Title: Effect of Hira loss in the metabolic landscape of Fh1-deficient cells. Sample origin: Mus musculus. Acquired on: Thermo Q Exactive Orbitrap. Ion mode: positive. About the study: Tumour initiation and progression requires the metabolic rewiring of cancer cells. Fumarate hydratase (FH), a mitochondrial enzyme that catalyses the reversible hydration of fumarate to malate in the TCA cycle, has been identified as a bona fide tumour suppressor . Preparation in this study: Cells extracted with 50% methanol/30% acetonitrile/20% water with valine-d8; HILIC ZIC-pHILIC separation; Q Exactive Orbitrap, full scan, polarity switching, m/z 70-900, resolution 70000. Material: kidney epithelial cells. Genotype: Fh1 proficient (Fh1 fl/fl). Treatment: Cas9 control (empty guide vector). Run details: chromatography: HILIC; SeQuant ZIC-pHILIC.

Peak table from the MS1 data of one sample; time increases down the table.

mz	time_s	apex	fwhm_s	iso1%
315.158	164	1.4e6	35	-
374.062	164	8.4e5	44	-
109.076	164	3.7e5	22	-
136.087	164	3.7e5	36	-
137.046	164	3.5e5	7	-
85.028	164	2.2e5	5	-
186.222	165	7.0e5	42	-
377.145	165	6.0e5	8	-
323.174	165	4.7e5	14	-
79.021	166	2.7e6	42	-
88.076	166	2.6e6	36	-
81.045	166	9.1e5	81	-
160.097	166	8.8e5	51	-
100.112	166	7.9e5	50	-
157.170	166	7.5e5	41	-
126.055	166	6.5e5	52	-
171.149	166	5.8e5	102	-
111.117	166	4.5e5	51	-
188.176	166	4.4e5	22	-
126.103	166	3.9e5	20	-
88.112	166	3.5e5	31	-
99.055	166	3.1e5	51	-
102.091	166	3.1e5	15	-
98.983	166	2.5e5	17	-
130.159	166	2.2e5	16	-
283.103	167	3.8e5	11	-
446.167	167	3.0e5	33	-
372.065	169	6.7e5	49	-
151.061	169	4.8e5	7	-
212.117	169	3.0e5	14	-
461.138	169	2.2e5	19	-
247.144	171	2.9e5	6	-
202.107	173	1.5e6	9	-
453.187	173	1.5e6	10	21
150.112	173	1.4e6	10	-
184.097	173	7.3e5	9	-
265.175	173	3.8e5	9	-
246.114	173	3.3e5	8	-
236.073	173	3.3e5	29	-
289.139	173	2.5e5	37	-
252.997	174	6.4e5	49	-
134.027	174	5.7e5	8	-
324.091	174	4.0e5	9	-
221.115	174	3.6e5	8	-
354.238	174	2.2e5	10	-
461.210	174	2.2e5	5	-
155.081	174	2.2e5	35	-
405.199	176	6.3e5	33	-
656.251	176	4.7e5	26	35
332.005	176	4.0e5	43	-
212.112	176	3.0e5	7	-
275.103	176	3.0e5	34	-
309.326	176	2.8e5	22	-
346.031	177	3.9e5	45	-
175.108	177	3.6e5	10	-
255.144	177	3.2e5	14	-
90.055	178	3.8e5	12	-
376.059	178	2.5e5	28	-
79.021	179	1.8e6	8	-
268.104	179	1.0e6	9	-
251.077	179	8.2e5	8	-
137.046	179	5.4e5	8	-
257.113	179	3.1e5	10	-
479.191	180	5.0e5	8	-
162.112	180	3.2e5	13	-
469.196	181	3.5e5	8	-
197.128	181	3.0e5	12	-
182.056	181	2.7e5	8	-
258.108	183	1.0e6	8	-
112.050	183	6.8e5	8	-
199.180	183	2.5e5	43	-
409.174	184	1.3e6	8	22
98.984	184	4.8e5	35	-
138.066	185	5.9e5	14	-
180.077	185	3.9e5	9	-
127.087	185	3.3e5	42	-
185.092	185	3.0e5	63	-
192.086	185	2.4e5	8	-
196.080	185	2.3e5	29	-
146.081	186	2.2e6	9	8
171.076	186	2.0e6	13	10
86.060	186	1.1e6	12	-
205.126	186	7.5e5	42	-
158.081	186	6.2e5	23	-
189.087	186	5.7e5	43	-
176.092	186	4.6e5	12	-
141.113	186	4.2e5	34	-
128.071	186	4.1e5	47	-
98.983	186	3.2e5	5	-
205.118	186	2.7e5	10	-
246.145	187	2.6e5	12	-
148.097	187	2.5e5	33	-
126.066	188	4.9e5	12	-
486.280	188	3.0e5	37	-
187.127	188	3.0e5	38	-
242.113	188	2.5e5	7	-
178.122	188	2.4e5	36	-
215.139	190	1.1e6	8	14
174.992	190	2.2e5	34	-
114.055	191	7.0e5	36	-
144.065	191	3.4e5	35	-
231.251	191	2.3e5	12	-
281.295	192	4.1e5	28	-
302.305	193	1.5e6	21	-
74.097	194	1.9e6	60	4
230.248	194	1.2e6	16	-
231.133	194	3.8e5	47	-
115.086	194	3.4e5	8	-
258.153	194	3.1e5	15	-
248.149	194	2.3e5	10	-
241.154	195	2.2e6	30	13
88.076	195	1.7e6	13	-
300.289	195	1.2e6	22	-
132.065	195	6.9e5	9	-
307.143	195	4.5e5	9	-
86.071	195	3.7e5	9	-
177.055	195	2.7e5	44	-
191.128	195	2.2e5	10	-
496.276	197	7.5e5	10	24
136.048	197	4.3e5	12	-
98.984	197	4.0e5	17	-
158.154	197	4.0e5	88	-
144.102	197	3.5e5	15	-
155.093	197	3.3e5	8	-
284.171	197	3.2e5	9	-
442.064	197	2.9e5	9	-
146.117	197	2.8e5	10	-
440.066	197	2.8e5	10	-
352.197	197	2.4e5	9	-
265.165	197	2.4e5	9	-
229.154	198	7.1e5	13	12
303.308	198	3.9e5	16	-
279.131	199	3.9e5	6	-
366.151	199	3.6e5	8	-
166.073	200	2.6e6	8	8
158.118	200	1.3e6	9	-
137.046	201	7.2e5	9	-
301.293	201	2.6e5	16	-
218.102	201	2.4e5	5	-
275.258	201	2.2e5	41	-
114.055	202	2.6e6	10	7
212.116	202	2.7e5	31	-
762.589	203	2.4e5	16	-
237.087	205	8.4e5	9	-
195.088	205	5.9e5	43	-
759.571	205	5.4e5	16	-
446.167	205	4.9e5	22	-
730.536	205	2.8e5	12	-
556.363	205	2.7e5	12	-
120.076	206	1.5e6	8	-
77.038	206	9.7e5	5	-
732.552	206	9.4e5	21	66
380.173	206	9.3e5	21	13
787.602	206	7.7e5	18	-
294.154	206	7.1e5	9	-
492.086	206	6.7e5	13	-
193.095	206	5.2e5	12	-
148.075	206	4.8e5	10	-
236.073	206	3.5e5	29	-
422.184	207	8.0e5	15	-
506.205	207	6.2e5	14	-
789.616	207	4.5e5	9	-
104.061	207	4.4e5	5	-
758.220	207	3.3e5	27	-
107.049	208	1.7e6	9	8
404.217	208	1.1e6	13	-
424.185	208	5.9e5	27	-
331.165	208	5.6e5	8	-
79.054	208	4.7e5	6	-
161.107	208	4.5e5	6	-
210.050	208	4.1e5	9	-
86.096	209	2.7e6	10	-
81.045	209	8.6e5	49	-
91.054	209	7.6e5	10	-
119.073	209	4.5e5	7	-
226.082	209	4.3e5	7	-
250.051	210	1.2e6	25	-
396.168	210	8.5e5	14	-
505.221	210	7.7e5	13	-
494.083	210	7.4e5	14	-
336.147	210	5.1e5	49	-
478.254	210	3.9e5	10	-
166.106	210	3.8e5	12	-
436.198	210	3.8e5	17	-
166.111	210	3.5e5	6	-
384.176	210	3.2e5	12	-
203.102	212	1.4e6	12	-
88.076	212	1.2e6	8	-
121.078	212	1.1e6	9	-
744.588	212	4.0e5	6	-
196.080	212	3.5e5	17	-
135.102	212	3.4e5	12	-
393.201	212	3.2e5	12	-
407.205	212	2.9e5	18	-
186.076	212	2.9e5	8	-
79.021	213	2.3e6	22	-
235.080	213	7.4e5	30	-
394.189	213	5.5e5	31	-
356.154	213	4.9e5	7	-
270.148	213	4.6e5	14	-
